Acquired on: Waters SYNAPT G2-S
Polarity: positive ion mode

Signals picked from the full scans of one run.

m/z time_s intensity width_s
631.3876 552 7.2e3 51
649.4194 552 7.1e3 34
657.4246 556 4.5e4 13
752.4826 556 3.2e4 21
596.3825 556 3.1e4 18
847.5443 556 1.0e4 16
714.1135 556 7.0e3 30
618.3781 556 5.3e3 76
205.1431 556 3.7e3 65
825.5280 561 1.4e4 69
731.4724 561 1.4e4 35
663.4255 561 5.4e3 16
708.4553 565 3.2e4 25
781.4988 565 1.9e4 48
803.5145 565 1.6e4 23
716.4458 565 1.6e4 43
643.3984 565 1.3e4 30
133.0860 565 1.1e4 87
641.4097 565 7.7e3 30
697.4441 565 6.9e3 26
177.1120 565 6.6e3 81
191.1276 565 6.5e3 78
147.1016 565 6.2e3 74
688.4298 570 1.7e4 55
777.4972 570 1.5e4 27
710.4368 570 1.4e4 76
831.5262 570 1.1e4 76
792.4932 570 1.0e4 43
734.5660 570 9.4e3 35
704.1096 570 8.3e3 43
616.3789 570 7.7e3 34
786.5978 574 6.8e4 48
760.5820 574 2.7e4 52
738.4641 574 2.3e4 60
737.4745 574 2.3e4 30
788.4989 574 1.7e4 60
756.4722 574 1.7e4 60
642.4165 574 1.7e4 23
691.4341 574 1.6e4 60
777.4862 574 1.5e4 48
675.4211 574 1.5e4 68
810.5196 574 1.5e4 39
760.4748 574 1.5e4 30
832.5310 574 1.4e4 39
800.5037 574 1.4e4 65
801.5062 574 1.4e4 51
796.5011 574 1.3e4 60
786.4899 574 1.3e4 48
843.5313 574 1.2e4 57
657.4048 574 1.1e4 21
730.2534 574 1.1e4 34
703.5724 574 1.1e4 52
745.9662 574 1.0e4 56
827.5093 574 1.0e4 47
649.4026 574 9.8e3 34
835.5239 574 9.7e3 48
747.6641 574 9.4e3 51
718.6417 574 9.3e3 30
830.5266 574 9.2e3 69
738.1321 574 8.8e3 46
839.5414 574 8.5e3 35
752.9731 574 8.5e3 60
774.9864 574 8.5e3 51
713.9465 574 8.1e3 39
689.7656 574 8.1e3 39
700.9467 574 8.0e3 48
753.8008 574 7.8e3 35
808.5799 579 2.4e4 39
741.4626 579 2.3e4 51
797.4958 579 2.2e4 44
768.4771 579 2.1e4 64
721.4471 579 2.1e4 44
712.4413 579 2.0e4 51
753.4684 579 1.9e4 21
704.4442 579 1.9e4 43
729.4559 579 1.9e4 39
750.4670 579 1.9e4 48
677.4200 579 1.9e4 51
699.4363 579 1.8e4 57
787.4995 579 1.8e4 55
651.4013 579 1.7e4 60
766.4919 579 1.7e4 65
663.4089 579 1.7e4 21
770.4873 579 1.7e4 64
719.4585 579 1.7e4 21
737.4683 579 1.7e4 72
668.4143 579 1.6e4 48
759.4758 579 1.6e4 57
758.4772 579 1.6e4 34
812.5069 579 1.6e4 39
779.4878 579 1.6e4 60
682.4274 579 1.6e4 48
703.4405 579 1.6e4 82
821.5210 579 1.5e4 43
645.4057 579 1.5e4 25
676.4268 579 1.5e4 72
674.4182 579 1.5e4 35
708.4434 579 1.5e4 35
678.4148 579 1.5e4 43
826.5203 579 1.4e4 69
692.4272 579 1.4e4 43
707.4348 579 1.4e4 30
667.4213 579 1.4e4 81
694.9347 579 1.3e4 30
742.4565 579 1.3e4 34
776.4914 579 1.3e4 56
690.4294 579 1.3e4 48
794.4965 579 1.3e4 48
660.4128 579 1.3e4 52
670.4164 579 1.3e4 77
742.0599 579 1.2e4 34
647.4019 579 1.2e4 39
731.9517 579 1.2e4 48
844.5323 579 1.1e4 60
669.4168 579 1.1e4 65
817.5114 579 1.1e4 39
700.0983 579 1.1e4 44
729.2625 579 1.1e4 26
783.5071 579 1.1e4 48
629.3930 579 1.0e4 30
837.5272 579 1.0e4 60
632.3924 579 1.0e4 30
635.4010 579 9.7e3 120
661.0737 579 9.5e3 43
683.9297 579 9.5e3 39
681.4397 579 9.2e3 94
748.1355 579 8.8e3 38
740.4755 579 8.8e3 21
675.7498 579 8.7e3 48
812.0100 579 8.7e3 34
699.8446 579 8.5e3 39
724.9510 579 8.5e3 39
776.0899 579 7.5e3 47
719.1160 579 7.5e3 30
780.4806 579 7.0e3 30
702.9287 579 6.8e3 21
737.2751 579 6.7e3 51
744.9723 579 6.4e3 43
730.4602 583 2.2e4 60
761.4811 583 2.2e4 73
695.4274 583 2.2e4 69
724.4498 583 2.0e4 60
731.4616 583 2.0e4 39
702.4377 583 2.0e4 56
778.4898 583 1.8e4 56
685.4272 583 1.8e4 30
679.4273 583 1.7e4 55
684.4310 583 1.7e4 34
711.4506 583 1.7e4 65
773.4853 583 1.6e4 68
735.4585 583 1.6e4 39
799.5040 583 1.6e4 43
783.4836 583 1.4e4 60
771.4762 583 1.4e4 30
709.9396 583 1.4e4 55
686.4294 583 1.3e4 47
716.9457 583 1.3e4 64
808.5055 583 1.3e4 55
751.4850 583 1.2e4 74
750.6599 583 1.1e4 30
659.4093 583 1.1e4 81
736.4512 583 1.1e4 55
638.4018 583 1.0e4 21
665.4120 583 9.4e3 97
734.1228 583 9.2e3 55
847.5300 583 9.0e3 26
684.7618 583 9.0e3 34
703.6362 583 8.8e3 34
707.9478 583 8.7e3 51
789.9954 583 8.2e3 65
698.2305 583 8.0e3 39
709.1082 583 8.0e3 39
727.9541 583 7.5e3 52
671.4348 583 7.2e3 55
753.4712 586 2.3e4 42
744.4677 586 1.9e4 30
713.4440 586 1.8e4 60
790.5017 586 1.8e4 60
727.4496 586 1.8e4 35
714.4474 586 1.7e4 69
791.4968 586 1.7e4 48
715.4467 586 1.6e4 48
693.4411 586 1.6e4 60
720.4553 586 1.6e4 55
712.4530 586 1.5e4 35
789.5067 586 1.5e4 21
765.4787 586 1.5e4 57
793.4999 586 1.4e4 51
841.5237 586 1.4e4 51
829.5213 586 1.4e4 42
803.4999 586 1.4e4 43
804.5040 586 1.3e4 69
762.2758 586 1.2e4 21
775.4849 586 1.2e4 39
722.4638 586 1.2e4 90
756.9766 586 1.2e4 21
744.6603 586 1.2e4 37
725.9570 586 1.1e4 56
814.5146 586 1.0e4 64
753.6662 586 1.0e4 37
